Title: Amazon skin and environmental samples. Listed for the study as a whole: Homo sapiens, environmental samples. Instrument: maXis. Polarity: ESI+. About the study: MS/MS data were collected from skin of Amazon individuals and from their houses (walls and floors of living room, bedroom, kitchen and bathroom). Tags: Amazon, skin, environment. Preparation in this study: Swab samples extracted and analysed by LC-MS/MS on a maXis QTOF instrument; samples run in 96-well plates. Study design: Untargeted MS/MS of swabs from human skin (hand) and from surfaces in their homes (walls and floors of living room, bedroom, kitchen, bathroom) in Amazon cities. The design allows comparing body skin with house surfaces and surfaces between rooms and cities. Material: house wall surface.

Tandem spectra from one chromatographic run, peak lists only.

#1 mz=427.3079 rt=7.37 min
mz,intensity
111.0442,36
129.0541,40
163.1157,32
203.1802,33
389.3082,31
409.3141,33
409.3510,44
410.3167,41
411.3528,45
411.3573,45
425.2920,71
425.3457,50
425.4550,43
427.3042,100

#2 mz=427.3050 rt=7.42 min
mz,intensity
83.0838,17
111.0432,24
111.1155,17
129.0540,28
326.2715,20
391.3258,24
409.3087,31
409.3414,19
411.3274,24
411.3664,20
425.3138,21
425.3283,22
425.3786,17
427.3053,100

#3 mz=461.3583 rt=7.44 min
mz,intensity
147.1163,45
163.1132,56
239.1735,48
293.2269,52
367.3287,45
418.3417,43
420.2142,45
424.3303,46
425.3428,46
441.3313,59
442.3303,43
443.3495,100
459.3023,60
461.3618,85

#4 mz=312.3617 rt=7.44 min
mz,intensity
95.0847,12
109.1021,19
122.1061,24
125.1021,19
149.1337,39
163.1528,13
174.1112,14
199.1846,13
237.2236,28
259.2469,13
275.1939,17
293.2827,27
295.2640,18
312.3608,100

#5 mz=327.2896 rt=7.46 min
mz,intensity
97.0989,57
111.1176,37
124.1266,37
169.0930,49
171.1388,36
177.1622,62
229.2010,37
246.2405,40
273.2538,36
277.0957,39
285.2795,44
309.2826,59
325.2904,56
327.2862,100

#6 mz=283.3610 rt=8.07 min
mz,intensity
83.1107,65
95.1176,90
107.1248,64
111.1205,67
123.1582,76
125.1381,82
135.1654,100
139.1613,59
143.1542,59
149.1831,66
153.1783,74
157.1751,67
167.2037,77
181.2218,59

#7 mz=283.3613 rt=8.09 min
mz,intensity
88.1057,68
107.1196,61
109.1389,64
116.1490,64
125.1402,68
135.1614,100
139.1591,68
140.1635,68
149.1857,85
157.1807,68
167.2009,75
181.2231,74
199.2360,89
213.2582,63

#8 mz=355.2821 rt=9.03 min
mz,intensity
94.0556,4
113.0615,4
127.0758,5
130.0862,4
131.0685,5
178.1031,4
206.0842,5
242.0940,5
243.1189,4
284.3004,5
285.2364,4
310.2764,4
353.2592,5
355.2819,100

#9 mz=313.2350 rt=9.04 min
mz,intensity
99.0778,5
129.0520,4
145.1030,4
173.1346,4
177.1678,3
209.1837,5
242.1558,3
261.1823,5
272.1480,4
277.1559,5
293.1880,4
298.2750,3
311.1349,5
313.2358,100

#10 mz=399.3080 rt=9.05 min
mz,intensity
99.1174,3
101.1005,3
109.0974,4
111.0459,4
122.1086,3
123.1146,3
129.0553,5
133.0826,3
163.1415,3
182.1587,3
199.0720,4
349.2333,3
381.3393,4
399.3092,100

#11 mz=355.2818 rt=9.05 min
mz,intensity
95.0841,4
111.0445,4
121.1001,4
129.0565,5
141.1620,4
171.0482,4
207.2045,4
218.1363,4
284.2915,10
285.2954,5
299.2303,4
353.2124,5
353.2779,5
355.2831,100

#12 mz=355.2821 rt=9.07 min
mz,intensity
119.1023,5
121.1001,4
133.1032,4
171.1366,4
213.1936,4
247.1121,4
253.2246,4
305.7546,4
317.1920,4
336.2930,4
343.2002,4
353.2187,4
353.2668,9
355.2834,100

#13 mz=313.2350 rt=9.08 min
mz,intensity
161.0836,5
165.1332,5
173.1371,6
193.0907,5
236.1028,7
244.1739,5
263.0168,6
270.2720,5
295.2373,5
296.2014,5
311.1138,5
311.1887,7
311.2542,5
313.2355,100

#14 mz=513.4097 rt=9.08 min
mz,intensity
111.1115,5
175.1467,5
186.1161,7
203.1098,6
215.1258,5
215.1487,4
229.1925,6
241.1884,5
367.3350,5
368.3268,5
510.4292,5
511.3970,72
511.5569,7
513.4133,100

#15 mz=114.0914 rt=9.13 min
mz,intensity
113.0698,9
114.0667,7
114.0926,100
114.1304,10

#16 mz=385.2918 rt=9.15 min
mz,intensity
85.1038,5
101.0764,4
111.1240,5
126.1036,4
131.0698,4
222.1060,6
255.1324,5
256.1782,4
285.0246,4
368.3416,7
383.1502,4
383.2795,7
383.3254,7
385.2910,100

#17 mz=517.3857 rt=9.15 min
mz,intensity
233.1167,44
235.1300,17
249.1447,7
251.1293,9
261.1490,9
367.3275,7
458.2664,7
477.3022,10
508.3482,7
514.4156,21
514.5255,15
515.3875,34
515.5361,7
517.3842,100

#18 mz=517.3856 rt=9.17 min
mz,intensity
125.0943,9
151.1000,10
167.1522,9
211.1726,9
233.1158,49
235.1295,18
311.1906,9
333.1611,8
502.3241,11
514.4139,16
515.3630,13
515.4049,21
515.5361,13
517.3848,100

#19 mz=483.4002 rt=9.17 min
mz,intensity
157.1240,9
177.1676,9
254.0952,10
281.0313,10
283.1783,11
301.2167,17
351.6929,10
381.1636,11
441.2991,31
442.3004,22
443.3291,14
480.3976,10
481.3689,35
483.4006,100

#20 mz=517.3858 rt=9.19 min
mz,intensity
233.1132,46
235.1296,55
247.0932,14
260.1518,15
261.1415,18
282.2525,14
283.1475,17
336.2636,17
405.3251,14
499.3479,18
514.4077,19
515.3683,27
515.4049,68
517.3870,100

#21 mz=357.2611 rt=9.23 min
mz,intensity
111.0486,3
146.1080,2
158.1000,2
163.0246,2
186.1105,2
217.0452,2
254.9992,3
257.9409,2
273.1655,3
323.1858,2
348.8840,3
355.1601,4
355.2825,62
357.2611,100

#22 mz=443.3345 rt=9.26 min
mz,intensity
137.1356,6
151.1466,7
155.1072,6
181.1217,7
188.0848,6
193.0962,6
210.0442,6
274.1752,5
301.1556,6
308.3358,5
441.1823,6
441.3185,13
441.3638,11
443.3358,100

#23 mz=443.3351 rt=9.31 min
mz,intensity
95.0919,9
105.0686,6
119.0633,7
123.1157,6
165.1664,8
202.1251,6
245.2811,6
253.2519,9
424.3331,8
440.3919,6
441.3119,8
441.3638,11
441.4322,6
443.3346,100

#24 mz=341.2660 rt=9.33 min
mz,intensity
109.1027,12
111.1199,12
116.9706,13
182.0836,11
187.1128,16
221.1090,11
224.1375,12
299.0344,18
301.0730,11
309.2163,10
323.1754,15
327.2048,12
339.1941,10
341.2687,100

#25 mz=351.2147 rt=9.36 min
mz,intensity
99.1147,7
143.0747,5
151.0979,10
175.1100,7
227.9064,5
268.0805,7
333.1617,6
333.3045,16
334.1640,5
334.2045,6
334.3008,10
335.2794,17
349.1972,14
351.2135,100

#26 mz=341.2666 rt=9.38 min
mz,intensity
116.1101,13
191.1428,11
205.1267,9
231.0626,11
237.2225,10
267.1602,10
282.1195,10
299.3063,18
323.2150,12
339.1944,11
339.2215,11
339.2553,25
339.2896,17
341.2661,100

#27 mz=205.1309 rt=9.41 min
mz,intensity
87.0423,12
96.0636,11
101.0600,16
130.0844,10
147.0733,15
149.0205,13
158.0826,10
163.9653,12
164.0899,10
164.1091,18
178.1199,24
187.1056,17
189.1360,9
205.1311,100

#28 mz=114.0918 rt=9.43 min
mz,intensity
97.0638,10
114.0916,100

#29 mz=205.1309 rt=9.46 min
mz,intensity
87.0423,19
101.0608,16
122.0701,16
144.0990,16
163.1085,15
165.0796,20
165.1358,15
169.1193,12
178.1202,29
179.1234,19
188.0876,19
189.1005,15
190.0695,17
205.1306,100

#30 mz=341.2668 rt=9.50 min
mz,intensity
90.9751,7
189.0594,8
238.1170,9
242.1929,6
247.1745,8
272.1447,6
301.1435,12
301.1866,7
302.1603,7
303.1218,6
323.1644,6
325.2047,7
339.2121,7
341.2645,100

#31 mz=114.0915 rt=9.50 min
mz,intensity
89.9993,13
114.0920,100

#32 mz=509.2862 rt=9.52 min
mz,intensity
142.9384,100
155.1071,13
265.1387,14
267.1678,29
273.1801,64
274.1854,18
281.1388,13
287.1944,66
288.1967,18
315.2307,17
353.1389,59
367.1558,32
381.1695,16
507.3088,18

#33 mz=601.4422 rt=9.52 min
mz,intensity
144.0773,7
227.1833,7
317.1710,41
318.1786,10
319.1837,16
320.1888,7
411.3610,100
412.3666,29
587.4890,8
598.4036,11
598.4756,9
598.9011,15
599.4775,18
601.4427,55

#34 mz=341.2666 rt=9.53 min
mz,intensity
113.1302,7
119.0957,10
133.1031,8
189.1030,7
198.0195,6
205.0921,7
205.1205,7
274.1454,6
301.1396,13
332.2547,6
339.1827,14
339.2355,9
339.2486,11
341.2647,100

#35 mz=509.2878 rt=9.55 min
mz,intensity
117.0907,10
142.9392,51
166.0948,10
273.1791,100
274.1817,14
287.1946,34
288.1985,16
291.2707,10
301.2066,14
353.1364,54
354.1382,23
367.1573,33
381.1731,15
507.3232,31

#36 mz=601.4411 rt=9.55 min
mz,intensity
298.2778,10
317.1725,93
318.1750,36
319.1864,10
345.2026,16
411.3577,70
412.3615,39
598.4009,15
598.4360,9
598.4788,12
598.8863,10
599.4177,15
599.4813,38
601.4458,100

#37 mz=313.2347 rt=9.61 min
mz,intensity
109.1213,3
172.1028,3
225.1176,2
252.0965,3
263.1264,2
267.1793,2
275.1966,3
285.2833,3
294.1759,3
295.2270,2
311.1749,4
311.2184,3
311.2492,4
313.2353,100

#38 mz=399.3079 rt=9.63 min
mz,intensity
124.9966,1
167.0829,1
169.0674,1
174.1036,1
244.1800,2
254.1025,2
271.1714,1
299.1635,5
319.1989,2
359.6790,1
383.3489,1
397.2358,1
397.2955,2
399.3090,100

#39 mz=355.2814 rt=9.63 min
mz,intensity
158.9735,4
257.1465,3
278.6901,3
301.1727,3
319.2620,2
330.0515,3
335.1964,3
336.2928,4
338.3506,3
353.1523,3
353.2273,3
353.2647,5
353.3563,4
355.2824,100

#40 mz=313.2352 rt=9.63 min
mz,intensity
123.0814,5
127.0767,6
149.0228,4
172.0949,4
181.0869,3
193.0878,4
255.1230,3
267.1110,6
273.0570,4
275.1306,4
297.1737,4
311.1557,5
311.2617,4
313.2357,100

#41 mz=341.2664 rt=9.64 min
mz,intensity
112.0943,10
163.0728,7
210.1104,11
214.0885,7
251.2480,8
272.1545,7
299.1406,9
301.1428,6
322.2001,7
325.1544,7
339.1810,11
339.2083,6
339.2568,9
341.2655,100

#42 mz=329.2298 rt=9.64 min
mz,intensity
129.1016,11
163.0652,11
167.1060,7
212.0832,11
214.0885,10
231.1377,9
262.0246,9
272.0930,9
282.2792,10
283.2721,9
289.1509,8
295.1996,10
327.2474,13
329.2305,100

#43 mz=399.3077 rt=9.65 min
mz,intensity
101.0686,2
143.0094,2
203.1436,2
213.0454,2
219.1737,2
299.1634,3
331.9576,2
355.1875,2
358.2213,2
380.3033,2
397.1949,2
397.2985,2
397.3406,2
399.3086,100

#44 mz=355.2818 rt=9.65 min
mz,intensity
89.0606,4
90.9770,3
127.1102,3
137.0610,3
139.9928,3
147.0852,3
219.1090,3
289.7361,3
294.2678,3
309.0307,3
353.1597,3
353.2621,6
353.3511,3
355.2814,100

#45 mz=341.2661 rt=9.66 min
mz,intensity
179.1126,9
189.1194,11
221.1116,10
221.2033,10
228.1041,10
256.1146,9
273.1161,9
301.1761,9
302.1443,11
309.2076,13
339.1680,8
339.1943,8
339.3328,9
341.2656,100

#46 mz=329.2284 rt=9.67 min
mz,intensity
130.0928,11
147.0756,8
209.1145,9
224.9594,12
251.1156,9
267.1532,9
288.9853,11
289.1273,8
293.2149,13
295.1881,9
313.1049,11
327.1397,10
327.2567,23
329.2304,100

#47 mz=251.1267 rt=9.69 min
mz,intensity
166.1208,11
169.1271,10
172.1003,18
188.0849,11
189.1689,8
191.1509,14
192.1279,11
206.0986,5
209.1004,4
209.1522,17
212.1008,11
224.0244,5
249.1477,12
251.1276,100

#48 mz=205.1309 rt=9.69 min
mz,intensity
101.0634,26
122.0691,16
130.0850,13
131.0926,14
133.0666,12
136.0877,14
144.1014,19
147.0878,11
151.0783,14
161.1064,18
162.1021,13
178.1218,29
190.0969,16
205.1310,100

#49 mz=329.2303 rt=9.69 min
mz,intensity
97.0756,10
127.0365,8
128.1503,7
142.9986,13
156.1092,11
202.0997,9
203.1439,8
209.1550,11
227.1416,8
228.1795,8
284.1397,8
289.1528,8
311.2268,10
329.2313,100

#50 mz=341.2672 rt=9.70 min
mz,intensity
110.0736,7
146.0961,6
171.0872,7
237.0814,7
254.1049,8
268.2073,7
269.1295,8
283.1519,6
296.0270,8
302.1398,8
321.1913,6
339.1794,6
339.3368,6
341.2670,100

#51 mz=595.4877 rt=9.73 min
mz,intensity
179.1206,6
244.1707,6
252.8355,7
269.2509,8
343.2179,6
447.2937,6
588.9210,8
592.4651,6
592.5090,8
592.8643,9
593.3550,7
593.4711,15
593.9370,8
595.4891,100

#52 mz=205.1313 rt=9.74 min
mz,intensity
102.0662,11
130.0863,14
131.0925,11
148.0851,22
149.0325,14
152.0816,15
163.0918,14
163.9091,17
165.1152,14
166.1002,15
178.1216,36
179.1259,16
181.0066,17
205.1326,100

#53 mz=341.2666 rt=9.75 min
mz,intensity
127.0744,9
133.0986,9
161.0936,9
173.1031,7
175.1150,8
217.1448,9
247.1714,9
267.1663,9
271.1256,7
297.1395,8
301.0727,11
312.1630,9
339.1535,7
341.2670,100

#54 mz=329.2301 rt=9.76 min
mz,intensity
107.0853,10
227.0845,10
233.9632,7
260.1006,7
261.1159,9
272.1708,10
287.1802,9
288.0433,11
293.2187,9
294.2065,9
303.1494,9
327.1866,8
327.2497,18
329.2321,100

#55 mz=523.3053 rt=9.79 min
mz,intensity
142.9398,38
273.1798,13
287.1972,96
288.2002,14
296.3351,15
301.2111,62
315.2296,32
353.1378,19
367.1517,100
368.1529,31
369.1588,13
381.1673,71
395.1859,17
521.4161,19

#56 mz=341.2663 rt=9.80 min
mz,intensity
187.1483,7
223.1624,6
252.1157,5
254.1368,7
285.2971,6
287.2379,7
289.1650,7
293.2052,4
301.1397,9
301.2146,4
323.2756,5
339.1833,10
339.2646,8
341.2670,100

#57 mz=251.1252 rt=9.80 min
mz,intensity
172.1160,13
178.0794,9
191.1070,5
204.1142,14
208.1759,10
222.1953,12
229.0212,7
232.1395,11
234.1247,12
251.1277,100

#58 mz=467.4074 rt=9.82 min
mz,intensity
106.0717,2
144.1158,2
242.2824,4
243.2883,2
245.0448,2
267.1531,2
271.3179,3
304.1719,2
366.2128,2
427.3653,3
465.2949,2
465.3901,5
465.4420,2
467.4076,100

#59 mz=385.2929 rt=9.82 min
mz,intensity
109.0613,5
154.1236,4
179.1050,5
212.0865,5
229.1898,5
249.1259,5
317.1677,5
319.1888,5
342.2070,6
364.1120,6
383.2095,6
383.2759,9
383.3159,10
385.2938,100

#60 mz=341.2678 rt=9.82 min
mz,intensity
122.1087,8
191.1098,9
208.1128,8
209.1121,8
274.0835,11
276.1377,13
297.1914,9
301.1411,19
302.1504,14
304.2378,9
307.1575,8
317.1074,10
339.2211,11
341.2662,100

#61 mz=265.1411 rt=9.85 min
mz,intensity
98.9839,17
99.0778,13
121.1023,15
128.9594,20
158.1000,12
165.0897,13
167.0657,14
206.1384,17
207.0928,17
207.1198,19
209.1175,13
249.1426,15
263.2167,16
265.1428,100

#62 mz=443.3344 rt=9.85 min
mz,intensity
105.0726,5
115.0370,6
203.1268,5
208.1125,5
225.2220,5
301.1383,5
305.1304,5
394.9688,5
421.8917,5
441.1823,5
441.2955,7
441.3260,8
441.3404,11
443.3350,100

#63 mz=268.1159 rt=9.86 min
mz,intensity
82.9879,6
86.0611,6
101.0593,14
102.0642,6
172.0968,26
186.1131,67
187.1144,8
194.0738,12
208.0965,10
222.1297,6
231.1376,8
241.1327,6
265.1327,9
268.1159,100

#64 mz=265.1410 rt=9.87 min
mz,intensity
123.0417,13
124.0825,16
152.0694,16
179.0904,21
205.1035,13
205.1263,14
207.1499,14
209.7647,17
211.1086,15
212.1092,17
237.0934,13
248.0566,16
249.1493,32
265.1410,100

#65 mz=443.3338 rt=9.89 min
mz,intensity
125.1323,6
144.1133,6
202.1026,6
212.0834,5
228.0293,7
259.1079,5
261.1118,6
263.1621,5
301.1351,5
425.2306,7
425.3331,5
441.2393,6
441.3040,7
443.3350,100

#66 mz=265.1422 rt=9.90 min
mz,intensity
129.0543,7
155.0801,9
155.9875,6
165.1128,7
177.1441,13
205.0838,8
207.1290,10
209.0774,8
220.1405,8
221.1504,7
231.0926,9
249.1499,9
251.1380,8
265.1414,100

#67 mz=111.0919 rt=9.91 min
mz,intensity
82.0831,5
111.0917,100

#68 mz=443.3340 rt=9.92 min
mz,intensity
90.9733,6
130.0975,7
199.0701,7
223.1503,6
231.1288,6
238.1508,7
245.1316,7
355.1765,7
387.1692,6
399.2543,8
441.1848,7
441.3179,14
441.3586,7
443.3344,100

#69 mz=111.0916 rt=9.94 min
mz,intensity
100.0080,8
111.0921,100

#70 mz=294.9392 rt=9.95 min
mz,intensity
90.9752,100
150.0317,17
158.9642,44
165.0948,20
171.0767,18
172.0923,24
174.1089,19
226.9521,88
229.1262,23
249.1444,19
259.1749,22
277.1987,18
278.1425,17
293.2131,24

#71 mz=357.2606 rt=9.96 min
mz,intensity
90.9789,7
151.1148,7
175.0993,8
197.1310,8
212.0977,8
255.1421,8
258.0847,9
317.2131,8
324.1837,7
355.1887,8
355.2139,8
355.2814,67
355.4313,9
357.2595,100

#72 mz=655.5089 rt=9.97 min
mz,intensity
214.1263,29
240.1090,33
261.0730,28
283.1685,27
318.2479,46
344.7265,38
393.6740,27
408.8135,27
427.1715,28
491.1547,27
543.4015,30
606.0500,28
652.5871,34
655.5027,100

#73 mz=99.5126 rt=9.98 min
mz,intensity
74.9373,6
77.9979,7
79.0000,15
79.9975,10
82.0110,8
87.0036,28
88.0044,60
88.0232,9
89.0014,17
90.0087,6
91.0083,11
96.0091,8
97.0100,100
98.0075,58

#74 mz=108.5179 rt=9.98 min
mz,intensity
83.9505,10
84.0033,11
86.0085,12
87.0042,49
89.0100,11
95.0115,11
95.9506,10
96.0101,26
97.0089,10
98.0137,100
105.0135,12
106.0121,11
106.9886,11
107.0154,22

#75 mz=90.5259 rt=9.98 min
mz,intensity
74.9350,7
79.0176,59
82.9227,6
85.9256,8
87.0032,32
87.8826,6
88.0055,24
88.0229,100
88.9144,7
89.0011,34

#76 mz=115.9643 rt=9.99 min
mz,intensity
92.0420,6
92.9482,11
92.9991,15
95.0433,14
96.0246,20
97.9550,8
97.9688,9
98.9571,10
100.0776,10
100.9945,15
108.9614,15
112.9632,12
113.9606,7
115.9647,100

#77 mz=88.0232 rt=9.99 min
mz,intensity
77.9962,82
86.0067,100

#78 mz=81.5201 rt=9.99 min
mz,intensity
79.0181,100
79.1646,3
79.4212,6
79.5199,22

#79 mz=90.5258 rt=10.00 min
mz,intensity
77.9628,8
77.9979,8
78.9807,17
79.0171,83
83.9942,10
87.0032,41
88.0029,10
88.0230,100
88.8937,5

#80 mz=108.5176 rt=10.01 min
mz,intensity
77.9991,28
86.0060,99
86.0251,51
87.0036,100
88.0224,27
89.0052,30
95.0128,42
96.0099,34
97.9747,21
98.0122,76
99.0113,32
99.1332,19
100.0157,59
102.0863,22

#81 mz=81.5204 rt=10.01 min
mz,intensity
79.0182,100
79.1009,14
81.5184,16
